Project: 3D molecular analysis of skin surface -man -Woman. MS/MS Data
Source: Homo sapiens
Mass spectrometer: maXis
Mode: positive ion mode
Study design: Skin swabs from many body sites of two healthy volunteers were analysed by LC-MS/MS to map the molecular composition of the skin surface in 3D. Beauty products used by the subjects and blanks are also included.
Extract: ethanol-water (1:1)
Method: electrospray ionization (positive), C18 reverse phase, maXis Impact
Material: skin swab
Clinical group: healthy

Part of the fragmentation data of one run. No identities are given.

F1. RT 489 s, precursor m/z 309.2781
m/z 139.115 (I=3059); m/z 165.133 (I=3279); m/z 166.897 (I=2952); m/z 189.166 (I=2952); m/z 220.215 (I=2842); m/z 253.251 (I=4863); m/z 263.239 (I=2842); m/z 271.262 (I=10000); m/z 273.255 (I=8525); m/z 307.194 (I=2952)

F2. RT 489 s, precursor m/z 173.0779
m/z 167.334 (I=317); m/z 169.056 (I=1063); m/z 171.054 (I=679); m/z 173.079 (I=10000)

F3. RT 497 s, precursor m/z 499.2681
m/z 127.112 (I=1766); m/z 165.084 (I=1880); m/z 273.812 (I=1654); m/z 292.241 (I=1992); m/z 442.752 (I=2030); m/z 458.945 (I=2106); m/z 496.343 (I=3308); m/z 496.815 (I=1654); m/z 497.366 (I=2368); m/z 499.268 (I=10000)

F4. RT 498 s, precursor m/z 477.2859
m/z 184.887 (I=2296); m/z 229.161 (I=1866); m/z 320.863 (I=1866); m/z 337.106 (I=2632); m/z 397.333 (I=10000); m/z 398.328 (I=2249); m/z 459.282 (I=2057); m/z 474.822 (I=2440); m/z 475.268 (I=1962); m/z 475.353 (I=2727)

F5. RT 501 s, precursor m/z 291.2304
m/z 138.092 (I=3823); m/z 158.129 (I=3235); m/z 160.133 (I=10000); m/z 161.137 (I=2793); m/z 269.178 (I=2279); m/z 273.218 (I=2573); m/z 274.218 (I=3235); m/z 289.136 (I=2793); m/z 289.170 (I=2720); m/z 289.214 (I=3308)

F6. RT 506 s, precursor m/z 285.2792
m/z 121.095 (I=6853); m/z 131.106 (I=7223); m/z 159.135 (I=9630); m/z 201.184 (I=7592); m/z 202.194 (I=10000); m/z 209.181 (I=8702); m/z 215.200 (I=6853); m/z 239.920 (I=8702); m/z 243.884 (I=7962); m/z 283.261 (I=7223)

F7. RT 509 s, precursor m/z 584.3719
m/z 160.130 (I=1465); m/z 201.069 (I=1783); m/z 337.314 (I=1656); m/z 543.663 (I=1720); m/z 546.276 (I=1656); m/z 554.883 (I=1528); m/z 582.297 (I=1497); m/z 582.487 (I=2357); m/z 582.857 (I=1497); m/z 584.369 (I=10000)

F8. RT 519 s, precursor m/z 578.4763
m/z 221.019 (I=780); m/z 245.061 (I=826); m/z 285.089 (I=917); m/z 315.000 (I=1009); m/z 337.029 (I=848); m/z 368.125 (I=986); m/z 575.389 (I=1926); m/z 576.384 (I=1903); m/z 576.418 (I=1124); m/z 578.477 (I=10000)

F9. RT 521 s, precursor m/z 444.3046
m/z 116.123 (I=3333); m/z 134.094 (I=4146); m/z 158.968 (I=5527); m/z 242.925 (I=3984); m/z 316.925 (I=3088); m/z 332.949 (I=3577); m/z 405.808 (I=4878); m/z 425.383 (I=3088); m/z 441.314 (I=3821); m/z 444.308 (I=10000)

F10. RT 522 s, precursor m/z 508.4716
m/z 196.777 (I=2798); m/z 221.223 (I=2917); m/z 225.222 (I=3154); m/z 270.246 (I=6191); m/z 280.264 (I=5117); m/z 298.270 (I=2739); m/z 439.312 (I=2798); m/z 477.300 (I=3511); m/z 490.457 (I=3928); m/z 508.475 (I=10000)

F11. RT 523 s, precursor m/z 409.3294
m/z 135.004 (I=1544); m/z 271.977 (I=1985); m/z 298.349 (I=1802); m/z 322.069 (I=1508); m/z 362.867 (I=1544); m/z 392.019 (I=1471); m/z 396.414 (I=1434); m/z 403.950 (I=1434); m/z 407.209 (I=1471); m/z 409.330 (I=10000)

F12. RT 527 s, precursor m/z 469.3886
m/z 116.138 (I=934); m/z 117.951 (I=934); m/z 132.990 (I=1230); m/z 269.266 (I=843); m/z 345.658 (I=1344); m/z 383.288 (I=889); m/z 455.306 (I=911); m/z 467.227 (I=1116); m/z 467.360 (I=1002); m/z 469.384 (I=10000)
